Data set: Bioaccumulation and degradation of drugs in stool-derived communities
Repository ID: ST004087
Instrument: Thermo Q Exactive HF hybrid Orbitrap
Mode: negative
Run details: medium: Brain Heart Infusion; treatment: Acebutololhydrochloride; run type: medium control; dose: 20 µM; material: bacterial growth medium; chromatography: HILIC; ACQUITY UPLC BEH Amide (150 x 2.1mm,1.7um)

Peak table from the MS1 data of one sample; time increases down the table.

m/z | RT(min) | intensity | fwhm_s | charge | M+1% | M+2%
387.189 | 1.37 | 3.3e5 | 5 | - | - | -
489.200 | 1.37 | 2.9e5 | 6 | - | - | -
133.059 | 1.37 | 2.0e5 | 6 | - | - | -
421.173 | 1.37 | 1.7e5 | 5 | - | - | -
507.165 | 1.37 | 1.6e5 | 8 | - | - | -
474.246 | 1.37 | 1.4e5 | 7 | - | - | -
451.184 | 1.38 | 1.2e6 | 4 | 1 | 25 | -
61.987 | 1.38 | 6.6e5 | 14 | - | - | -
385.173 | 1.38 | 3.2e5 | 4 | - | - | -
356.147 | 1.38 | 2.4e5 | 5 | - | - | -
476.187 | 1.38 | 2.4e5 | 3 | - | - | -
273.071 | 1.38 | 2.3e5 | 5 | - | - | -
511.183 | 1.38 | 2.0e5 | 5 | - | - | -
248.078 | 1.38 | 1.6e5 | 8 | - | - | -
116.920 | 1.38 | 1.4e5 | 27 | - | - | -
264.074 | 1.38 | 1.3e5 | 15 | - | - | -
487.184 | 1.39 | 3.9e5 | 4 | - | - | -
325.013 | 1.39 | 3.7e5 | 4 | - | - | -
285.065 | 1.39 | 2.8e5 | 10 | - | - | -
162.048 | 1.39 | 2.1e5 | 12 | - | - | -
395.146 | 1.39 | 2.0e5 | 5 | - | - | -
361.162 | 1.39 | 1.9e5 | 9 | - | - | -
383.146 | 1.39 | 1.8e5 | 7 | - | - | -
287.994 | 1.39 | 1.5e5 | 8 | - | - | -
409.173 | 1.39 | 1.4e5 | 6 | - | - | -
158.050 | 1.39 | 1.3e5 | 12 | - | - | -
240.028 | 1.39 | 3.0e5 | 9 | - | - | -
181.098 | 1.39 | 2.9e5 | 6 | - | - | -
430.147 | 1.39 | 2.7e5 | 4 | - | - | -
142.050 | 1.39 | 2.5e5 | 13 | - | - | -
227.039 | 1.39 | 2.3e5 | 4 | - | - | -
406.099 | 1.39 | 1.4e5 | 6 | - | - | -
262.092 | 1.40 | 9.9e5 | 7 | - | - | -
475.184 | 1.40 | 5.3e5 | 5 | - | - | -
202.018 | 1.40 | 3.7e5 | 10 | - | - | -
293.076 | 1.40 | 3.3e5 | 5 | - | - | -
432.163 | 1.40 | 3.2e5 | 6 | - | - | -
262.039 | 1.40 | 3.0e5 | 7 | - | - | -
406.162 | 1.40 | 2.9e5 | 5 | - | - | -
332.021 | 1.40 | 2.7e5 | 8 | - | - | -
232.975 | 1.40 | 2.5e5 | 13 | - | - | -
436.184 | 1.40 | 2.4e5 | 6 | - | - | -
454.203 | 1.40 | 2.2e5 | 5 | - | - | -
361.126 | 1.40 | 2.1e5 | 5 | - | - | -
165.066 | 1.40 | 2.0e5 | 4 | - | - | -
426.244 | 1.40 | 2.0e5 | 13 | - | - | -
384.178 | 1.40 | 1.6e5 | 8 | - | - | -
466.147 | 1.40 | 1.5e5 | 5 | - | - | -
132.620 | 1.40 | 1.3e5 | 8 | - | - | -
133.482 | 1.40 | 1.3e5 | 8 | - | - | -
263.071 | 1.41 | 1.2e6 | 16 | - | - | -
314.115 | 1.41 | 1.1e6 | 6 | 1 | 29 | -
100.933 | 1.41 | 8.8e5 | 7 | - | - | -
144.923 | 1.41 | 6.2e5 | 33 | - | - | -
222.974 | 1.41 | 4.6e5 | 13 | - | - | -
267.109 | 1.41 | 4.5e5 | 8 | - | - | -
114.019 | 1.41 | 4.1e5 | 8 | - | - | -
167.001 | 1.41 | 3.8e5 | 8 | - | - | -
359.146 | 1.41 | 3.1e5 | 5 | - | - | -
290.125 | 1.41 | 2.9e5 | 6 | - | - | -
316.151 | 1.41 | 2.8e5 | 4 | - | - | -
216.051 | 1.41 | 2.6e5 | 7 | - | - | -
226.085 | 1.41 | 2.4e5 | 5 | - | - | -
182.057 | 1.41 | 1.9e5 | 6 | - | - | -
227.043 | 1.41 | 1.9e5 | 5 | - | - | -
204.993 | 1.41 | 1.6e5 | 3 | - | - | -
412.228 | 1.41 | 1.5e5 | 11 | - | - | -
428.167 | 1.41 | 1.4e5 | 4 | - | - | -
382.162 | 1.41 | 6.6e5 | 5 | - | - | -
182.996 | 1.41 | 5.5e5 | 11 | - | - | -
338.109 | 1.41 | 3.1e5 | 7 | - | - | -
418.162 | 1.41 | 1.5e5 | 5 | - | - | -
270.059 | 1.41 | 1.5e5 | 6 | - | - | -
201.088 | 1.42 | 4.8e5 | 8 | - | - | -
313.141 | 1.42 | 3.7e5 | 6 | - | - | -
388.188 | 1.42 | 2.4e5 | 9 | - | - | -
274.130 | 1.42 | 1.8e5 | 7 | - | - | -
293.055 | 1.42 | 1.4e5 | 5 | - | - | -
485.241 | 1.42 | 1.3e5 | 7 | - | - | -
135.054 | 1.43 | 5.2e5 | 10 | - | - | -
270.099 | 1.43 | 3.3e5 | 5 | - | - | -
247.044 | 1.43 | 3.0e5 | 14 | - | - | -
301.997 | 1.43 | 1.3e5 | 6 | - | - | -
438.200 | 1.43 | 1.3e5 | 6 | - | - | -
411.225 | 1.43 | 6.7e5 | 8 | - | - | -
252.948 | 1.43 | 2.5e5 | 32 | - | - | -
257.078 | 1.43 | 2.0e5 | 7 | - | - | -
303.083 | 1.43 | 2.0e5 | 7 | - | - | -
336.130 | 1.43 | 1.6e5 | 7 | - | - | -
215.973 | 1.44 | 2.5e5 | 13 | - | - | -
96.008 | 1.44 | 2.4e5 | 6 | - | - | -
112.964 | 1.44 | 2.0e5 | 6 | - | - | -
157.061 | 1.44 | 1.8e5 | 5 | - | - | -
391.136 | 1.44 | 1.7e5 | 6 | - | - | -
313.104 | 1.44 | 1.5e5 | 5 | - | - | -
273.979 | 1.44 | 1.3e5 | 13 | - | - | -
344.146 | 1.44 | 1.3e5 | 7 | - | - | -
367.162 | 1.45 | 3.1e5 | 5 | - | - | -
198.077 | 1.45 | 1.9e5 | 12 | - | - | -
306.120 | 1.45 | 1.6e5 | 12 | - | - | -
133.022 | 1.45 | 1.1e6 | 3 | - | - | -
159.046 | 1.45 | 5.7e5 | 13 | - | - | -
203.082 | 1.45 | 2.5e5 | 6 | - | - | -
298.104 | 1.45 | 2.0e5 | 5 | - | - | -
126.066 | 1.45 | 1.8e5 | 6 | - | - | -
259.094 | 1.45 | 1.8e5 | 11 | - | - | -
224.055 | 1.45 | 1.4e5 | 7 | - | - | -
318.120 | 1.45 | 1.3e5 | 7 | - | - | -
246.065 | 1.46 | 2.2e5 | 6 | - | - | -
213.088 | 1.46 | 2.1e5 | 10 | - | - | -
289.039 | 1.46 | 1.4e5 | 9 | - | - | -
246.088 | 1.47 | 4.9e5 | 6 | 1 | 17 | -
369.130 | 1.47 | 3.0e5 | 4 | - | - | -
179.034 | 1.47 | 1.6e5 | 13 | - | - | -
216.088 | 1.48 | 1.5e6 | 5 | 1 | 9 | -
256.838 | 1.48 | 1.8e5 | 14 | - | - | -
183.041 | 1.48 | 1.5e5 | 10 | - | - | -
339.123 | 1.48 | 1.4e5 | 6 | - | - | -
125.046 | 1.48 | 9.0e5 | 7 | - | - | -
258.062 | 1.48 | 4.2e5 | 5 | - | - | -
152.035 | 1.48 | 2.6e5 | 6 | - | - | -
248.033 | 1.49 | 5.3e5 | 5 | 1 | 12 | 33
140.985 | 1.49 | 2.2e5 | 9 | - | - | -
300.073 | 1.49 | 2.2e5 | 5 | - | - | -
133.021 | 1.50 | 7.7e5 | 5 | - | - | -
454.184 | 1.50 | 5.2e5 | 6 | 1 | 24 | -
346.115 | 1.50 | 5.0e5 | 5 | 1 | 21 | -
326.050 | 1.50 | 4.6e5 | 5 | - | - | -
248.023 | 1.50 | 3.9e5 | 7 | - | - | -
316.107 | 1.50 | 3.8e5 | 7 | - | - | -
310.120 | 1.50 | 3.7e5 | 8 | 1 | 29 | -
333.083 | 1.50 | 2.3e5 | 9 | - | - | -
218.026 | 1.50 | 1.6e5 | 7 | - | - | -
196.072 | 1.52 | 5.4e5 | 7 | - | - | -
176.082 | 1.52 | 2.7e5 | 8 | - | - | -
398.193 | 1.52 | 2.7e5 | 6 | - | - | -
362.092 | 1.52 | 1.6e5 | 8 | - | - | -
469.256 | 1.52 | 1.4e5 | 3 | - | - | -
119.034 | 1.53 | 1.0e6 | 2 | - | - | -
200.056 | 1.53 | 3.5e5 | 6 | - | - | -
371.175 | 1.53 | 2.1e5 | 5 | - | - | -
264.088 | 1.53 | 1.8e5 | 7 | - | - | -
305.216 | 1.53 | 1.7e5 | 12 | - | - | -
270.066 | 1.54 | 4.4e5 | 6 | - | - | -
376.181 | 1.54 | 3.3e5 | 10 | - | - | -
86.993 | 1.54 | 1.5e5 | 13 | - | - | -
424.176 | 1.55 | 6.9e5 | 7 | 1 | 19 | -
423.214 | 1.55 | 3.8e5 | 6 | 1 | 34 | -
245.045 | 1.55 | 1.8e5 | 9 | - | - | -
228.033 | 1.55 | 1.5e6 | 6 | 1 | 11 | -
68.995 | 1.55 | 1.4e6 | 23 | - | - | -
172.061 | 1.55 | 1.0e6 | 10 | - | - | -
189.034 | 1.55 | 9.9e5 | 6 | 1 | 11 | -
214.108 | 1.55 | 3.0e5 | 10 | - | - | -
470.160 | 1.55 | 2.5e5 | 8 | 1 | 30 | -
184.043 | 1.55 | 2.3e5 | 6 | - | - | -
232.939 | 1.55 | 2.1e5 | 9 | - | - | -
224.104 | 1.55 | 2.0e5 | 7 | - | - | -
500.225 | 1.55 | 1.8e5 | 7 | - | - | -
155.046 | 1.55 | 1.8e5 | 7 | - | - | -
209.066 | 1.55 | 1.8e5 | 13 | - | - | -
230.050 | 1.55 | 1.6e5 | 5 | - | - | -
430.220 | 1.55 | 1.5e5 | 8 | - | - | -
215.104 | 1.56 | 7.3e5 | 28 | - | - | -
431.161 | 1.56 | 1.4e5 | 6 | - | - | -
303.027 | 1.56 | 1.3e5 | 19 | - | - | -
129.019 | 1.57 | 5.2e5 | 7 | - | - | -
61.987 | 1.58 | 6.6e5 | 6 | - | - | -
302.092 | 1.58 | 4.9e5 | 3 | - | - | -
128.071 | 1.58 | 4.3e5 | 6 | - | - | -
277.184 | 1.58 | 2.3e5 | 7 | - | - | -
291.200 | 1.58 | 1.6e5 | 7 | - | - | -
381.116 | 1.58 | 1.6e5 | 5 | - | - | -
261.079 | 1.58 | 2.1e5 | 7 | - | - | -
460.230 | 1.58 | 1.5e5 | 13 | - | - | -
151.006 | 1.59 | 1.2e6 | 7 | - | - | -
247.063 | 1.59 | 9.5e5 | 4 | - | - | -
239.077 | 1.59 | 8.3e5 | 4 | - | - | -
321.109 | 1.59 | 3.2e5 | 6 | 1 | 26 | -
253.093 | 1.59 | 2.8e5 | 5 | - | - | -
246.067 | 1.59 | 2.6e5 | 3 | - | - | -
191.002 | 1.59 | 2.6e5 | 8 | - | - | -
364.146 | 1.59 | 1.5e5 | 3 | - | - | -
362.149 | 1.60 | 4.4e5 | 7 | - | - | -
233.028 | 1.60 | 3.7e5 | 5 | - | - | -
478.186 | 1.60 | 2.4e5 | 3 | - | - | -
101.024 | 1.60 | 7.7e5 | 5 | - | - | -
116.071 | 1.60 | 7.4e5 | 4 | - | - | -
393.134 | 1.60 | 5.5e5 | 5 | - | - | -
236.056 | 1.60 | 5.0e5 | 13 | - | - | -
414.188 | 1.60 | 3.5e5 | 8 | - | - | -
389.168 | 1.60 | 2.7e5 | 5 | - | - | -
446.215 | 1.60 | 2.6e5 | 5 | - | - | -
292.997 | 1.60 | 1.9e5 | 3 | - | - | -
80.964 | 1.60 | 1.7e5 | 6 | - | - | -
147.027 | 1.60 | 1.7e5 | 7 | - | - | -
241.186 | 1.61 | 9.2e5 | 4 | - | - | -
188.056 | 1.61 | 6.3e5 | 13 | - | - | -
218.960 | 1.61 | 6.3e5 | 5 | - | - | -
440.166 | 1.61 | 3.8e5 | 12 | - | - | -
